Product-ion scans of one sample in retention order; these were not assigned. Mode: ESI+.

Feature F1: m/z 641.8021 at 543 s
ions <- data.frame(mz = c(640.085, 639.749, 639.407, 621.418, 563.377, 553.324, 505.337, 447.295, 437.240, 389.251, 371.241, 331.212, 313.202, 177.116, 175.137, 157.127, 144.082, 133.090, 117.096, 115.079, 99.086, 87.049),
  RelativeIntensity = c(362, 460, 588, 373, 322, 263, 552, 842, 376, 591, 289, 317, 311, 260, 657, 274, 264, 641, 999, 286, 313, 300))

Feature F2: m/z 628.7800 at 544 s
ions <- data.frame(mz = c(625.379, 505.335, 447.294, 429.089, 393.212, 389.253, 371.103, 359.030, 357.070, 356.072, 355.073, 299.065, 285.012, 225.045, 223.067, 175.137, 167.059, 133.091, 117.096, 115.079, 99.085, 89.065),
  RelativeIntensity = c(148, 186, 261, 128, 133, 191, 212, 214, 260, 320, 999, 514, 362, 276, 501, 273, 128, 188, 434, 154, 129, 126))

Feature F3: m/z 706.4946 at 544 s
ions <- data.frame(mz = c(703.460, 695.454, 670.457, 649.101, 639.395, 521.331, 505.328, 493.301, 447.292, 435.259, 389.249, 233.180, 177.116, 175.137, 166.094, 157.125, 133.089, 117.096, 115.080, 99.086, 89.064, 87.049),
  RelativeIntensity = c(333, 210, 222, 219, 206, 215, 237, 206, 211, 242, 215, 386, 565, 734, 210, 511, 599, 999, 482, 321, 425, 318))

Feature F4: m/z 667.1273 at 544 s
ions <- data.frame(mz = c(665.426, 664.427, 664.089, 653.393, 645.092, 644.762, 621.418, 605.414, 605.078, 563.364, 505.331, 447.287, 389.250, 233.178, 175.136, 157.128, 133.090, 117.096, 115.078, 103.043, 99.085, 89.065),
  RelativeIntensity = c(342, 429, 361, 243, 340, 236, 250, 275, 447, 270, 272, 274, 228, 302, 565, 314, 682, 999, 350, 566, 571, 301))

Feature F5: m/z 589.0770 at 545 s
ions <- data.frame(mz = c(587.551, 586.720, 586.391, 586.055, 565.319, 563.376, 505.329, 449.232, 447.295, 410.242, 389.250, 331.211, 313.198, 301.155, 300.144, 299.144, 233.183, 175.135, 157.107, 117.095, 103.043, 99.085),
  RelativeIntensity = c(999, 312, 423, 739, 292, 232, 257, 287, 412, 242, 565, 237, 186, 299, 480, 530, 185, 372, 218, 857, 345, 236))

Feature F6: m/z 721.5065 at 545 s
ions <- data.frame(mz = c(718.469, 667.419, 664.113, 663.785, 663.437, 655.379, 621.408, 565.354, 505.332, 447.291, 393.213, 233.175, 177.118, 175.137, 157.127, 144.083, 133.090, 117.095, 115.079, 99.085, 89.065, 87.049),
  RelativeIntensity = c(298, 227, 268, 477, 322, 227, 228, 237, 265, 332, 235, 409, 572, 858, 383, 385, 593, 999, 616, 704, 472, 308))

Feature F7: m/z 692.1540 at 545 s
ions <- data.frame(mz = c(689.109, 688.778, 637.405, 621.415, 563.378, 505.336, 447.293, 421.239, 410.254, 393.211, 389.247, 349.183, 233.177, 177.117, 175.137, 157.126, 133.090, 117.095, 115.080, 99.086, 89.065, 87.049),
  RelativeIntensity = c(225, 211, 168, 233, 247, 344, 376, 208, 186, 161, 329, 161, 386, 462, 682, 332, 539, 999, 355, 269, 375, 202))

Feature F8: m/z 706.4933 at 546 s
ions <- data.frame(mz = c(703.451, 703.121, 695.454, 649.092, 648.768, 565.356, 505.328, 447.289, 393.210, 391.230, 389.250, 233.179, 184.078, 177.117, 175.137, 157.125, 133.090, 117.095, 115.079, 99.086, 89.065, 87.050),
  RelativeIntensity = c(348, 421, 292, 368, 507, 301, 307, 365, 327, 305, 337, 629, 309, 610, 794, 446, 793, 999, 562, 414, 482, 470))

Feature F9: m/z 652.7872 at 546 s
ions <- data.frame(mz = c(650.403, 650.086, 649.754, 649.414, 630.416, 563.370, 535.350, 505.333, 447.296, 389.247, 233.177, 177.117, 175.137, 157.126, 133.090, 117.095, 115.079, 108.090, 103.043, 99.085, 89.064, 87.049),
  RelativeIntensity = c(334, 400, 763, 691, 326, 431, 295, 472, 439, 329, 401, 363, 865, 846, 606, 999, 439, 363, 542, 538, 472, 326))

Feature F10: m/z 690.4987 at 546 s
ions <- data.frame(mz = c(688.782, 688.447, 688.113, 634.428, 634.097, 563.376, 505.328, 447.293, 389.250, 371.239, 349.184, 233.177, 177.116, 175.137, 157.126, 144.081, 133.090, 117.095, 115.080, 99.085, 89.064, 87.049),
  RelativeIntensity = c(543, 430, 523, 280, 207, 213, 232, 421, 294, 204, 200, 220, 459, 535, 407, 269, 451, 999, 279, 334, 396, 270))

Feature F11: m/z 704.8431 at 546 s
ions <- data.frame(mz = c(703.117, 702.786, 702.423, 679.452, 649.104, 648.770, 621.416, 505.333, 447.289, 389.247, 233.179, 184.077, 177.116, 175.138, 157.125, 144.083, 133.091, 117.096, 115.080, 99.085, 89.066, 87.050),
  RelativeIntensity = c(433, 417, 212, 293, 261, 212, 248, 193, 313, 239, 326, 264, 392, 686, 303, 225, 467, 999, 276, 220, 194, 264))

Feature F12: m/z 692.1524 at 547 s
ions <- data.frame(mz = c(689.448, 688.776, 688.447, 681.439, 595.366, 579.375, 563.374, 505.330, 447.290, 393.210, 391.233, 389.253, 233.178, 177.115, 175.137, 157.126, 133.090, 117.095, 115.080, 99.085, 89.064, 87.049),
  RelativeIntensity = c(235, 397, 229, 228, 212, 226, 305, 251, 316, 259, 226, 322, 343, 348, 724, 448, 800, 999, 356, 666, 417, 344))

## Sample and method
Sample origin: Mus musculus
Instrument: impact
Extract: 50% methanol
Health: healthy
Latitude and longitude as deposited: 32.84 N, 117.26 W
Treatment: uninfected control
Infection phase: post
Method: LC-MS C18 positive ESI, maXis Impact
Time: day 21 post-infection
Material: feces
MassIVE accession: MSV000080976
